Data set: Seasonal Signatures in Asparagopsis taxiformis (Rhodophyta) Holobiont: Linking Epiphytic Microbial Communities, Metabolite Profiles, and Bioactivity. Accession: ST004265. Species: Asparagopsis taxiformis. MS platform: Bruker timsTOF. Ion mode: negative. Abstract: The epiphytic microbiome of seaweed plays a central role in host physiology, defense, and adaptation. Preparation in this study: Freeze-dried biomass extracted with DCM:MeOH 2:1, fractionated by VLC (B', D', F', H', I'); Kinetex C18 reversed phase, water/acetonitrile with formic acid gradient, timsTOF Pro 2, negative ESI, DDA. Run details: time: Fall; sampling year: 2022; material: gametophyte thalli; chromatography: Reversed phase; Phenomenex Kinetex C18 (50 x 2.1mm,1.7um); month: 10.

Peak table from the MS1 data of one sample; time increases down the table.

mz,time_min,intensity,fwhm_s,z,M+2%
717.4419,8.99,2.6e3,7,-,-
828.8876,8.99,1.4e3,12,-,-
750.8962,8.99,1.3e3,10,-,-
658.2779,9.02,7.4e3,20,1,-
672.2932,9.02,7.1e3,24,1,-
766.9348,9.02,4.6e3,25,-,-
355.3220,9.02,4.4e3,10,-,-
711.4227,9.02,2.1e3,8,-,-
425.1853,9.04,2.1e3,39,-,-
768.9292,9.04,2.1e3,23,-,-
874.8605,9.04,1.5e3,12,-,-
411.1694,9.07,2.7e3,29,-,-
669.3209,9.07,1.5e3,33,-,-
838.8541,9.07,1.4e3,7,-,-
499.3382,9.07,1.3e3,25,-,-
798.8825,9.10,6.2e3,16,1,67
844.8880,9.10,3.4e3,13,-,-
836.8556,9.10,3.3e3,16,-,-
834.8586,9.10,3.1e3,14,-,-
858.9011,9.10,2.4e3,16,-,-
456.2710,9.10,2.1e3,40,-,-
732.9484,9.10,1.3e3,9,-,-
796.8437,9.10,1.1e3,12,-,-
476.2761,9.13,7.5e3,30,1,-
556.3011,9.13,4.4e3,32,1,-
846.8843,9.13,2.6e3,22,-,-
802.8843,9.13,2.4e3,13,-,-
878.8067,9.13,2.3e3,23,-,-
700.9412,9.13,1.2e3,9,-,-
666.3023,9.16,8.3e3,31,-,-
778.9365,9.16,8.2e3,15,1,44
611.5434,9.16,7.7e3,9,1,-
598.9642,9.16,7.1e3,6,-,-
496.2822,9.16,6.4e3,31,1,-
814.9120,9.16,5.7e3,13,-,-
844.8295,9.16,4.6e3,13,-,-
842.8322,9.16,4.1e3,13,-,-
405.0369,9.16,3.7e3,32,-,-
880.8043,9.16,3.5e3,15,-,-
816.9092,9.16,3.4e3,13,-,-
